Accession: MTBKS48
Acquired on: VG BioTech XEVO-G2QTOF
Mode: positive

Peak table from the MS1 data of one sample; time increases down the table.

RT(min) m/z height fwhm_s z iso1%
12.81 169.978 6.4e2 2 - -
12.81 224.993 6.1e2 1 - -
12.81 146.976 4.1e2 1 - -
12.81 195.993 1.1e3 3 - -
12.81 758.549 7.8e2 1 - -
12.81 167.998 7.6e2 5 - -
12.81 758.581 4.7e2 1 - -
12.81 153.956 3.9e2 1 - -
12.82 144.980 7.7e2 0 - -
12.82 165.979 5.0e2 1 - -
12.82 126.972 8.4e2 4 - -
12.82 354.932 4.4e2 0 - -
12.82 158.986 3.9e2 2 - -
12.82 758.559 6.2e2 0 - -
12.83 149.988 4.6e2 3 - -
12.83 153.958 4.7e2 0 - -
12.83 282.908 4.1e2 1 - -
12.83 111.525 4.6e2 1 - -
12.83 186.961 4.6e2 1 - -
12.84 241.884 4.5e2 2 - -
12.85 165.984 6.4e2 1 1 22
12.85 254.918 4.2e2 1 - -
12.86 241.881 7.4e2 1 - -
12.86 90.509 4.6e2 1 - -
12.86 126.974 4.2e2 1 - -
12.86 110.521 3.9e2 1 - -
12.86 89.507 8.6e2 3 - -
12.86 201.975 5.0e2 3 - -
12.86 111.984 4.0e2 2 - -
12.86 178.989 8.9e2 1 - -
12.86 199.987 4.6e2 1 - -
12.87 172.955 7.5e2 1 - -
12.87 174.954 4.1e2 1 - -
12.88 258.909 4.3e2 1 - -
12.88 341.805 6.3e2 1 1 32
12.89 353.832 7.8e2 1 - -
12.89 283.914 5.8e2 2 - -
12.89 284.911 5.1e2 1 - -
12.89 259.889 4.2e2 1 - -
12.89 256.916 7.8e2 2 - -
12.89 313.813 6.0e2 1 - -
12.89 354.838 1.1e3 2 - -
12.89 199.984 5.2e2 1 - -
12.90 165.983 9.4e2 3 - -
12.90 239.887 4.3e2 2 - -
12.90 213.889 9.2e2 4 - -
12.90 284.911 6.1e2 2 - -
12.90 341.810 6.7e2 1 - -
12.90 167.998 6.6e2 3 - -
12.90 286.877 4.2e2 1 - -
12.91 242.888 7.0e2 2 - -
12.91 195.991 7.7e2 1 - -
12.91 303.884 4.7e2 2 - -
12.92 139.987 6.9e2 2 - -
12.92 274.856 4.7e2 2 - -
12.92 255.922 4.2e2 1 - -
12.92 89.508 8.2e2 2 - -
12.92 178.991 4.7e2 3 - -
12.92 239.890 4.3e2 1 - -
12.92 159.964 4.8e2 1 - -
12.92 253.906 6.9e2 1 - -
12.92 283.908 5.1e2 1 - -
12.92 184.985 6.3e2 1 - -
12.92 195.994 4.9e2 2 - -
12.92 138.995 3.9e2 1 - -
12.94 303.879 4.7e2 1 - -
12.94 159.966 5.6e2 1 - -
12.94 183.986 5.2e2 2 - -
12.94 184.986 6.2e2 4 - -
12.95 227.981 4.3e2 1 - -
12.95 137.987 5.2e2 3 - -
12.95 110.521 4.3e2 3 - -
12.96 153.011 7.8e2 3 - -
12.96 89.507 8.2e2 2 - -
12.96 178.993 3.8e2 2 - -
12.96 183.988 6.8e2 1 - -
12.97 145.930 5.5e2 2 - -
12.97 155.992 4.6e2 1 - -
12.97 195.991 4.4e2 4 - -
12.97 184.961 4.2e2 4 - -
12.97 172.959 3.9e2 1 - -
12.98 147.970 5.7e2 4 - -
12.98 180.991 4.4e2 2 - -
12.98 172.956 4.3e2 2 - -
12.98 145.927 4.2e2 2 - -
12.98 156.966 9.1e2 7 - -
13.00 241.880 5.2e2 3 - -
13.01 112.955 5.2e2 3 - -
13.01 111.985 9.9e2 9 - -
13.01 275.890 4.5e2 2 - -
13.02 180.988 4.2e2 3 - -
13.02 303.888 4.6e2 1 - -
13.02 184.985 6.9e2 1 - -
13.02 276.899 5.2e2 1 - -
13.03 117.934 4.0e2 4 - -
13.03 159.963 8.5e2 8 - -
13.03 453.786 6.7e2 5 - -
13.04 183.989 5.9e2 1 - -
13.04 111.018 4.4e2 1 - -
13.05 172.957 5.3e2 1 - -
13.05 183.985 3.9e2 1 - -
13.05 241.887 4.1e2 1 - -
13.05 145.930 5.2e2 5 - -
13.05 156.969 6.4e2 1 - -
13.05 199.996 4.2e2 1 - -
13.05 139.989 4.2e2 2 - -
13.05 139.964 4.4e2 2 - -
13.06 453.782 4.7e2 2 1 16
13.07 96.961 9.9e2 13 - -
13.07 172.956 4.1e2 1 - -
13.07 142.962 4.0e2 4 - -
13.07 303.884 5.7e2 7 - -
13.07 112.956 5.6e2 3 - -
13.08 159.967 6.9e2 2 - -
13.09 97.969 7.4e2 8 - -
13.09 183.987 4.4e2 3 - -
13.10 453.787 4.1e2 1 - -
13.10 153.013 5.4e2 2 - -
13.11 199.988 9.7e2 4 - -
13.11 142.961 4.1e2 1 - -
13.11 183.988 4.3e2 1 - -
13.11 145.932 4.6e2 1 - -
13.12 287.891 4.0e2 1 - -
13.12 97.967 6.6e2 1 - -
13.13 183.986 4.0e2 2 - -
13.13 111.018 4.6e2 1 - -
13.14 111.022 4.3e2 1 - -
13.14 184.986 5.4e2 4 - -
13.14 453.791 4.3e2 1 - -
13.14 183.989 4.6e2 2 - -
13.16 159.965 8.3e2 3 - -
13.16 184.989 5.1e2 1 - -
13.17 199.988 8.4e2 4 - -
13.17 126.972 3.9e2 3 - -
13.17 199.986 6.5e2 2 - -
13.17 111.020 4.1e2 2 - -
13.17 453.785 4.9e2 2 - -
13.17 184.983 4.1e2 1 - -
13.18 258.887 9.7e2 3 - -
13.18 303.879 4.5e2 1 - -
13.18 139.962 4.1e2 3 - -
13.19 111.986 6.3e2 1 - -
13.19 184.987 4.6e2 2 - -
13.19 182.963 3.9e2 3 - -
13.19 159.960 4.0e2 1 - -
13.20 142.960 4.6e2 1 - -
13.21 287.887 4.3e2 1 - -
13.22 145.932 3.8e2 0 - -
13.24 183.988 5.8e2 1 - -
13.25 97.971 5.2e2 1 - -
13.25 184.986 5.9e2 3 - -
13.25 258.886 5.9e2 2 - -
13.25 117.935 4.3e2 1 - -
13.26 142.961 4.9e2 1 - -
13.26 89.506 4.2e2 1 - -
13.29 258.890 5.9e2 1 - -
13.29 156.968 5.3e2 3 - -
13.30 159.963 4.5e2 1 - -
13.30 258.885 5.7e2 2 - -
13.31 171.989 4.8e2 1 1 17
13.31 183.987 4.4e2 2 - -
13.32 169.980 7.4e2 1 - -
13.32 145.931 4.7e2 1 - -
13.32 184.986 5.8e2 4 - -
13.33 156.965 4.9e2 1 - -
13.33 135.945 5.4e2 4 - -
13.34 258.892 4.7e2 2 - -
13.34 199.987 4.4e2 3 - -
13.34 142.960 4.0e2 1 - -
13.34 111.984 3.9e2 1 - -
13.35 156.968 4.5e2 1 - -
13.35 171.994 7.9e2 2 - -
13.35 163.941 4.1e2 2 - -
13.37 258.885 5.6e2 5 - -
13.37 142.963 3.9e2 1 - -
13.38 159.966 7.3e2 7 - -
13.38 145.930 6.7e2 1 - -
13.38 163.939 5.0e2 4 - -
13.38 142.961 4.2e2 2 - -
13.41 159.962 4.7e2 1 - -
13.41 258.886 4.4e2 1 - -
13.41 154.990 9.7e2 6 - -
13.42 145.931 4.3e2 3 - -
13.42 163.944 4.0e2 2 - -
13.42 97.970 5.0e2 2 - -
13.43 163.937 5.9e2 1 - -
13.43 154.988 7.0e2 1 - -
13.44 258.886 5.0e2 2 - -
13.44 199.990 3.9e2 2 - -
13.45 163.941 5.1e2 2 - -
13.46 145.930 4.5e2 5 - -
13.47 159.964 4.9e2 2 - -
13.47 184.986 5.5e2 4 - -
13.49 139.965 4.2e2 3 - -
13.49 97.969 3.9e2 5 - -
13.54 159.968 6.0e2 5 - -
13.54 143.958 4.0e2 6 - -
13.55 130.970 9.4e2 1 - -
13.56 139.963 3.9e2 3 - -
13.56 169.979 5.2e2 1 - -
13.58 143.960 4.5e2 2 - -
13.58 135.948 6.7e2 1 - -
13.59 163.940 8.6e2 4 - -
13.59 142.960 4.4e2 2 - -
13.59 169.978 4.2e2 1 - -
13.60 154.993 6.2e2 2 - -
13.60 143.960 4.6e2 1 - -
13.64 159.964 4.7e2 3 - -
13.66 154.990 5.1e2 2 - -
13.67 169.977 4.7e2 1 - -
13.69 163.943 6.5e2 1 - -
13.70 143.959 3.9e2 4 - -
13.70 145.929 5.3e2 2 - -
13.70 159.965 4.9e2 1 - -
13.71 169.979 4.3e2 1 - -
13.72 163.938 6.5e2 2 - -
13.74 159.968 5.6e2 3 - -
13.74 117.935 3.9e2 1 - -
13.77 118.943 6.9e2 4 - -
13.79 159.965 6.0e2 1 - -
13.80 117.934 4.0e2 1 - -
13.80 163.940 8.1e2 11 - -
13.84 143.959 5.2e2 2 - -
13.88 184.985 4.9e2 3 - -
13.89 139.964 3.9e2 0 - -
13.89 159.967 4.7e2 2 - -
13.91 143.958 4.1e2 0 1 8
13.91 159.970 4.5e2 1 - -
13.92 186.955 9.1e2 2 - -
13.95 154.991 4.3e2 1 - -
13.95 187.961 4.0e2 2 - -
13.99 143.959 4.7e2 2 - -
14.04 117.935 4.0e2 3 - -
14.06 159.972 4.2e2 1 1 11
14.06 159.969 5.8e2 4 1 8
14.06 184.985 4.1e2 3 - -
14.10 182.986 9.7e2 1 - -
14.11 159.970 3.8e2 1 - -
14.12 113.965 6.5e2 1 1 14
14.13 135.946 1.1e3 12 - -
14.13 159.967 5.6e2 2 - -
14.14 128.954 5.7e2 1 - -
14.15 118.945 4.0e2 1 - -
14.15 145.930 4.4e2 3 - -
14.19 130.969 4.9e2 1 - -
14.20 128.954 6.6e2 1 - -
14.21 159.966 4.8e2 3 - -
14.23 145.930 5.3e2 2 - -
14.25 130.968 6.0e2 1 - -
14.28 184.985 4.5e2 2 - -
14.31 128.949 6.5e2 1 - -
14.38 118.942 4.2e2 2 - -
14.39 145.930 4.1e2 4 - -
14.39 159.969 5.7e2 1 - -
14.40 182.986 6.8e2 5 - -
14.44 182.983 4.7e2 1 - -
14.46 113.962 5.2e2 1 1 13
14.48 182.985 7.1e2 2 - -
14.53 159.968 4.0e2 3 - -
14.53 130.965 4.1e2 3 - -
14.53 113.965 7.9e2 6 - -
14.53 143.961 3.9e2 3 - -
14.59 159.967 3.8e2 1 - -
14.59 182.990 4.6e2 1 - -
14.59 113.962 4.8e2 2 - -
14.62 182.985 6.8e2 2 - -
14.64 163.940 9.0e2 1 - -
14.66 128.952 8.5e2 1 1 7
14.66 117.935 4.3e2 1 - -
14.67 182.987 6.1e2 1 - -
14.69 143.960 4.8e2 1 - -
14.72 113.964 7.3e2 2 - -
14.72 145.933 3.9e2 0 - -
14.74 182.986 7.9e2 3 - -
14.74 113.967 5.6e2 1 - -
14.78 130.966 6.3e2 1 - -
14.81 143.958 3.9e2 1 - -
14.84 186.953 8.8e2 1 - -
14.85 163.942 5.9e2 1 - -
14.86 184.989 4.2e2 1 - -
14.86 118.944 3.9e2 1 - -
14.87 163.941 5.2e2 1 - -
14.87 145.931 4.8e2 2 - -
14.88 113.965 6.2e2 3 1 9
14.88 163.941 6.7e2 1 - -
